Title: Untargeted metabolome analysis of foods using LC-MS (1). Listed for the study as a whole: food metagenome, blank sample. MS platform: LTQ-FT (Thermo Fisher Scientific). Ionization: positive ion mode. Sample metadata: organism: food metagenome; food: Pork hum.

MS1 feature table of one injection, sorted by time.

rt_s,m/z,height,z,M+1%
728,483.722,1.3e5,-,-
728,966.119,1.2e5,-,-
728,1353.996,1.2e5,-,-
728,1348.910,1.2e5,-,-
728,959.491,1.2e5,2,81
728,1180.631,1.2e5,-,-
728,615.793,1.1e5,-,-
728,721.889,1.1e5,-,-
728,893.955,1.0e5,-,-
728,671.958,9.6e4,-,-
728,798.414,8.9e4,2,81
728,623.261,8.9e4,-,-
728,979.406,8.9e4,-,-
728,825.379,8.8e4,-,-
728,480.488,8.7e4,-,-
728,518.087,8.3e4,-,-
728,667.344,8.1e4,-,-
728,970.476,8.1e4,2,115
728,918.992,8.1e4,2,100
728,520.715,8.0e4,-,-
728,1153.536,6.7e4,-,-
728,520.210,6.3e4,-,-
728,1071.545,6.3e4,-,-
728,516.226,6.1e4,-,-
728,449.940,6.1e4,-,-
728,885.400,5.7e4,-,-
728,694.309,5.6e4,-,-
728,527.068,5.1e4,-,-
730,249.154,1.0e5,-,-
730,940.475,6.9e4,-,-
730,132.076,6.7e4,-,-
730,736.294,6.5e4,-,-
730,761.330,5.6e4,-,-
730,563.241,5.6e4,-,-
731,848.336,1.3e5,-,-
731,739.249,1.1e5,-,-
731,608.180,1.0e5,-,-
731,1001.388,6.9e4,-,-
731,375.162,5.6e4,-,-
731,645.244,5.5e4,-,-
733,455.128,1.6e5,-,-
733,870.319,6.0e4,-,-
734,821.241,5.9e4,-,-
734,621.234,5.6e4,-,-
736,690.172,1.1e5,-,-
736,647.110,6.3e4,-,-
737,183.086,7.6e4,-,-
738,479.140,1.0e5,1,16
738,693.104,5.4e4,1,28
740,460.202,6.4e4,-,-
741,552.131,8.3e4,-,-
741,574.113,5.4e4,-,-
743,692.202,1.9e5,1,29
743,1042.197,1.4e5,1,27
743,717.115,1.3e5,1,18
743,370.052,8.1e4,-,-
743,736.166,7.3e4,1,30
743,1061.247,7.3e4,1,39
743,672.106,6.2e4,1,19
745,689.271,7.9e4,1,27
745,854.255,5.6e4,1,38
745,686.155,5.2e4,-,-
746,708.137,6.0e4,1,29
748,671.122,1.6e5,1,20
748,183.086,7.3e4,-,-
748,712.256,6.5e4,-,-
749,549.250,6.1e4,1,31
752,324.059,1.7e5,1,6
752,705.206,1.4e5,1,31
752,690.173,1.1e5,1,19
752,662.144,8.2e4,1,20
752,647.111,7.5e4,1,18
752,529.174,6.5e4,1,27
754,361.074,1.1e5,1,13
757,339.092,6.6e4,-,-
758,730.179,5.5e4,-,-
759,364.065,2.0e5,1,9
759,708.198,9.7e4,1,26
761,734.095,7.5e4,-,-
761,553.115,6.5e4,-,-
761,737.150,5.8e4,-,-
761,709.122,5.5e4,1,30
762,672.107,8.6e4,1,24
762,741.064,6.4e4,-,-
764,1060.162,1.4e5,1,37
764,735.058,1.2e5,-,-
764,1063.218,9.6e4,1,32
764,1089.114,7.8e4,-,-
765,715.169,1.9e5,1,26
765,371.036,1.7e5,1,11
765,496.108,8.6e4,-,-
765,1083.107,5.6e4,-,-
767,531.134,1.8e5,1,17
767,1415.180,1.7e5,1,48
767,594.192,8.8e4,-,-
767,1241.155,5.7e4,2,92
767,942.240,5.2e4,-,-
768,1041.235,8.3e4,1,44
768,246.145,6.4e4,-,-
768,447.031,5.5e4,-,-
